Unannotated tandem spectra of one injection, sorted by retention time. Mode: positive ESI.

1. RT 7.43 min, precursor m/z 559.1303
       m/z       Int.
   80.9507         60
  133.0812         56
  188.1061         67
  209.0108         60
  233.1238         69
  265.0768         60
  265.1609         81
  299.0872         53
  301.0576         86
  302.9386         51
  311.1319         51
  322.9146         58
  347.2981         58
  357.0739         86
  379.2553         72
  454.0083         86
  499.2344         60
  541.3840         60
  542.4659         56
  551.3107         58
  557.2617         51
  559.1380       1000

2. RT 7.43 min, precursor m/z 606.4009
       m/z       Int.
  133.0877        165
  151.0787         57
  175.0963         50
  195.0820         75
  243.1264         47
  277.1608         88
  288.8557         55
  293.0242         47
  307.1815         45
  315.1873         62
  331.2215         47
  332.1335         60
  415.6716         62
  419.2242         45
  538.3555         47
  587.2835         47
  603.1719         55
  603.3973         70
  604.1813         95
  604.3925         52
  604.4467         73
  606.3934       1000

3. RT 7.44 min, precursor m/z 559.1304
       m/z       Int.
   89.0621         79
  113.0589         49
  130.0625         61
  223.0442         47
  224.0707         44
  228.0418         58
  283.0498         49
  284.1603         44
  319.2989         56
  356.0648         37
  431.2901         44
  439.2877         63
  475.2830         51
  486.4168         42
  509.3703         37
  525.3238         37
  539.3842         42
  556.3484         68
  557.3782         61
  559.1321       1000

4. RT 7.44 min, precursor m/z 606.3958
       m/z       Int.
   80.9490         34
  117.0959         45
  144.0515         33
  146.0965         56
  168.1082         39
  177.1120         71
  221.1402         55
  223.1436         34
  267.0525         34
  276.1546         36
  299.0026         38
  337.2118         41
  359.1251         36
  399.1731         50
  481.3629         39
  507.2954         34
  509.3405         56
  567.3509         34
  595.7347         45
  603.4470         77
  604.4506         71
  606.3976       1000

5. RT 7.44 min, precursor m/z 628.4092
       m/z       Int.
   85.0985         47
  133.0783         47
  155.0959         56
  177.1120         40
  187.1029         56
  188.1049         61
  194.1610         56
  199.1342         70
  213.1144         58
  244.1746         49
  281.2925         51
  344.2499         61
  373.3725         46
  401.2195         56
  438.3583         39
  445.0473         46
  507.3113         53
  541.1376         40
  563.0950         39
  614.2330         42
  615.4923         51
  628.4054       1000

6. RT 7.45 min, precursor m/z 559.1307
       m/z       Int.
  123.0428         60
  153.1621         57
  219.1425         63
  223.0656         67
  285.9900         70
  293.3065         67
  303.1084         73
  357.0551         86
  372.0150         67
  373.1054        111
  373.2371         63
  375.0928         60
  375.6527         67
  386.2195         60
  411.3581         76
  423.2508         79
  429.2101         70
  522.3489        127
  554.5015         73
  557.0202         98
  557.3756         76
  559.1310       1000

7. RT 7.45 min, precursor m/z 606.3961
       m/z       Int.
   99.1155         31
  122.0628         35
  129.0570         39
  173.0801         29
  199.1203         33
  219.1413         35
  243.1247         55
  254.1413         35
  269.2775         29
  277.1562         39
  300.2279         28
  313.2117         39
  410.8245         36
  411.3456         30
  483.2802         34
  494.8191         30
  570.0894         60
  577.0357         43
  595.3965         35
  603.4644         41
  604.4243         53
  606.3961       1000

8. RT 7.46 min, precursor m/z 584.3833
       m/z       Int.
   89.0541         35
   97.1018         32
   99.0817         37
  112.8885         34
  123.0780         34
  142.0775         37
  177.1059         38
  178.1113         32
  193.1207         32
  229.0508         37
  232.1296         51
  233.0645         32
  254.1538         45
  281.1187         37
  333.1912         34
  393.9839         35
  425.8304         37
  508.4730         35
  528.7679         60
  581.2934         41
  582.4022         35
  584.3868       1000

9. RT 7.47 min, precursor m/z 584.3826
       m/z       Int.
   89.0615         75
   99.1169         33
  111.0782         28
  121.1014         27
  133.0844         35
  154.1313         33
  177.1089         36
  194.1068         47
  210.1168         57
  243.1517         37
  254.1368         40
  258.1317         27
  319.3077         46
  371.2251         31
  389.3533         33
  501.1776         30
  564.4120         48
  567.3824         33
  581.3271         28
  581.3833         35
  582.3860         49
  584.3792       1000

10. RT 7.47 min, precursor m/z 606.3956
       m/z       Int.
   89.0576         42
  102.0673         58
  133.0849         75
  149.0849         38
  177.1111         64
  198.8591         51
  243.1529         49
  303.2356         49
  304.1934         51
  311.1613         40
  365.0887         40
  453.3271         46
  504.9117         56
  507.2603         42
  537.3065         40
  564.0380         46
  595.8964         91
  597.4064         55
  603.1532         64
  603.4232         60
  603.9189         40
  606.3961       1000

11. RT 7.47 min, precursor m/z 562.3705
       m/z       Int.
   80.0560         54
   85.1029         56
  120.9666         39
  133.0826         61
  177.1244         35
  188.1079         38
  210.1165         54
  213.0919         44
  225.2654         35
  399.3204         39
  445.3960         36
  471.3285         36
  505.2384         43
  528.1826         35
  551.3671         46
  552.6620         58
  559.1334        206
  559.3555         72
  559.4239         89
  560.1357        173
  560.4131         71
  562.3651       1000

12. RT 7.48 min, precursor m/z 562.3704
       m/z       Int.
   89.0655         42
  102.0684         71
  113.1293         44
  133.0874         80
  151.1500         57
  175.1356         63
  267.1827         38
  332.0381         52
  395.2198         71
  412.3917         66
  450.2770         61
  479.3013         45
  503.3262         45
  525.2830         75
  559.1242        242
  559.4201         42
  559.9009         82
  560.1287        167
  560.1821         42
  560.3676         61
  560.4108         59
  562.3704       1000

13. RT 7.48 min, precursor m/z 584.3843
       m/z       Int.
   89.0607         23
  133.0644         38
  177.1163         29
  219.1258         35
  221.1354         27
  273.2479         25
  333.1378         22
  448.9311         24
  465.3188         23
  482.7682         35
  515.2377         43
  516.0235         23
  558.2947         20
  563.3390         20
  564.2528         27
  581.4015         51
  581.8812         27
  581.9251         27
  582.3611         20
  584.3826       1000

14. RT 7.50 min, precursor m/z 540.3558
       m/z       Int.
   87.0461         50
   89.0590         35
  117.0956         35
  133.0882         37
  153.0838         41
  155.0030         29
  158.0739         32
  168.1084         37
  172.0741         44
  253.1799         32
  284.0404         45
  344.2558         48
  417.2207         42
  474.3146         31
  480.3968         35
  496.3097         29
  521.4178         31
  529.3557         31
  530.8771         29
  537.3518         40
  538.3664         82
  540.3579       1000

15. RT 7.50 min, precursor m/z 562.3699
       m/z       Int.
   80.0514         61
   89.0613         47
  111.0739         56
  177.1114         47
  195.1193         72
  209.2066         50
  245.1357         43
  314.3047         54
  326.2939         59
  377.0398         45
  387.0011         81
  407.3236         72
  430.9554         43
  520.9865         50
  523.2443         45
  551.3627         77
  559.1205        119
  559.3157         68
  559.4222         70
  560.1296        225
  560.3930        225
  562.3707       1000

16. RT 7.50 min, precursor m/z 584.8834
       m/z       Int.
   85.0978         76
   99.0510         92
  133.1015         92
  135.0105        124
  155.1088         88
  177.1145         76
  245.2142         76
  285.2083        104
  300.2241        124
  366.7588        108
  375.1933         80
  435.3546        120
  452.2621         88
  459.1310         88
  504.5553         80
  505.0123         96
  526.2711         92
  545.0292        108
  581.2404         84
  581.9108        132
  583.3781         96
  584.8803       1000

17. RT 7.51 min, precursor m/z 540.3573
       m/z       Int.
   80.9469         40
   82.9444         35
   85.0986         47
  133.0824         43
  155.0949         38
  175.0771         35
  188.1061         35
  226.0503         45
  227.1290         47
  232.1407         40
  239.1613         43
  246.1168         36
  254.1468         36
  282.9808         49
  377.2148         59
  377.2722         31
  385.0955         40
  436.8164         36
  473.1683         54
  520.3249         33
  537.3886         36
  540.3552       1000

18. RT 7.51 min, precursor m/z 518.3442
       m/z       Int.
  155.1092         62
  218.1318         36
  245.1894         52
  315.1281         41
  357.1981         34
  407.2846         52
  459.0255         58
  477.3274         39
  480.4332         36
  499.5709         49
  508.8474         39
  516.1332         49
  518.3466       1000

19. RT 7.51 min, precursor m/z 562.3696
       m/z       Int.
  125.1320         38
  153.0554         39
  155.0989         38
  177.1174         34
  191.0625         43
  199.1199         63
  204.9888         53
  207.2169         36
  208.1255         81
  232.1386         46
  233.0753         41
  342.1955         36
  357.1351         38
  375.2446         33
  388.2747         41
  467.3749         45
  507.2124         45
  526.3386         45
  559.3554         36
  560.1699         38
  560.3154         50
  562.3700       1000

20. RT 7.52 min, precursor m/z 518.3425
       m/z       Int.
   89.0600        109
  120.0106         40
  123.0402         33
  133.0843         74
  155.1025         92
  163.1324         47
  175.0731         42
  198.1856         33
  289.1663         43
  313.2638         42
  336.9976         33
  344.7504         43
  387.3264         40
  395.7386         43
  432.1120         40
  450.0423         33
  481.9825         69
  493.3238         40
  515.4092         37
  516.2429         55
  516.3436         47
  518.3428       1000

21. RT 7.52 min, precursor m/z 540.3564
       m/z       Int.
  132.9549         55
  141.0872         79
  145.1121         49
  177.1087         55
  207.0277         52
  210.1211         74
  217.0823         93
  221.1407         93
  224.9198         57
  265.0131         68
  269.1138         60
  289.2406         66
  291.1624         52
  372.1093         52
  411.0533         68
  419.3798         49
  431.0081         68
  444.2832         52
  506.3245         52
  537.8884         71
  538.1488         52
  540.3597       1000

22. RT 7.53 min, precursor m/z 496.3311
       m/z       Int.
   80.0547         68
   85.1050         53
   89.0566        123
  133.0983         48
  153.1274         48
  173.0203         53
  189.1052         77
  232.1337         80
  237.0901         56
  287.1563         56
  296.9497         46
  323.2653         65
  333.1573         46
  415.2586         65
  418.2522         46
  436.2536         73
  455.3630         48
  456.2964         51
  484.3572         68
  493.2763         61
  493.3526         51
  496.3314       1000

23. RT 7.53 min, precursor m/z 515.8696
       m/z       Int.
   89.0562        659
  133.0784        523
  148.9547        636
  189.1629        432
  197.0808        386
  204.9424        455
  231.1296        614
  243.0940        364
  252.0712       1000
  259.1886        500
  281.2962        409
  357.3251        432
  409.0414        386
  473.2045        500
  473.3693        795
  475.1776        409
  475.2993        568
  477.3354        864
  478.3230        477
  483.3293        841
  507.8476        409
  513.3729        841

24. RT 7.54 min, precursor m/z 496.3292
       m/z       Int.
   85.0908         34
   87.0419         29
   89.0663         32
   90.0665         38
   97.1031         26
  107.0727         40
  123.0804         26
  146.0903         32
  155.1083         45
  159.9739         28
  248.0812         34
  271.1466         26
  373.2649         29
  408.8195         26
  425.2621         30
  437.3005         32
  441.3182         29
  461.2926         34
  470.2501         52
  478.8278         29
  494.3248         29
  496.3327       1000

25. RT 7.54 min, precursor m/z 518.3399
       m/z       Int.
   89.0612         47
  102.0676         60
  133.0838         47
  140.9675         45
  219.1253         67
  221.1401         45
  228.1279         45
  232.1247         58
  319.0544         52
  357.3212         52
  385.2682         56
  395.2635         97
  403.2793         56
  431.3546         54
  449.9613         52
  456.2939         47
  479.3132         58
  501.3404         52
  503.3752         54
  507.8234         56
  515.3358         54
  518.3417       1000

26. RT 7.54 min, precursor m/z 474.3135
       m/z       Int.
   82.9452         56
  123.0457         49
  133.0858         65
  146.0938         61
  155.0990         65
  161.0627         72
  177.1151        112
  178.1642         75
  203.1770         79
  251.0244         51
  262.2268         58
  278.2096         49
  287.0452         61
  331.2614         58
  376.2285         56
  426.3622         61
  435.4045         51
  446.7126         70
  453.3636         58
  463.2989         84
  472.3534        163
  474.3189       1000

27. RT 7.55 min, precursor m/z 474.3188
       m/z       Int.
   89.0587         57
  133.0899         42
  137.1346         42
  144.0683         48
  148.1222         44
  177.1615         64
  204.1804         57
  213.1281         48
  229.1289         81
  238.1852         48
  323.2487         64
  342.0319         44
  351.1866         50
  351.6953         51
  392.2443         62
  412.2267         46
  425.3353         44
  471.3437        143
  471.8070         59
  472.2958         51
  472.3487         53
  474.3181       1000

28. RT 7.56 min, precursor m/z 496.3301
       m/z       Int.
  107.0873         62
  123.0437         60
  134.0663         46
  135.0818         52
  237.1227         60
  327.2019         52
  333.1572         71
  349.9479         43
  368.8050         43
  373.2102         49
  389.1035         65
  397.0014         71
  457.3343         84
  459.4158         49
  481.3383         62
  493.3766         49
  494.2973         57
  496.3283       1000

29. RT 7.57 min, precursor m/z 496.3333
       m/z       Int.
   80.9461         35
   89.0603         62
   95.0816         46
  111.0830         51
  151.0365         40
  153.0783         35
  171.0216         53
  223.0908         40
  320.9567         53
  412.3043         37
  422.3037         44
  454.8008         35
  455.9558         42
  457.2877         40
  457.3121         42
  477.3648         37
  481.3580         75
  485.3344         48
  494.3824         46
  496.3308       1000

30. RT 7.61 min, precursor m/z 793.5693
       m/z       Int.
  184.0667         79
  187.0347         62
  269.1302         59
  310.1688         57
  324.1362         76
  339.2905         79
  343.2253         65
  344.1964         59
  356.1240         57
  423.1474         54
  522.1957         59
  523.3553         76
  539.3396         54
  556.4948         74
  569.5535         88
  663.4323         62
  683.0262         62
  691.9850         62
  777.5356         68
  789.8232         91
  791.5085        127
  793.5637       1000
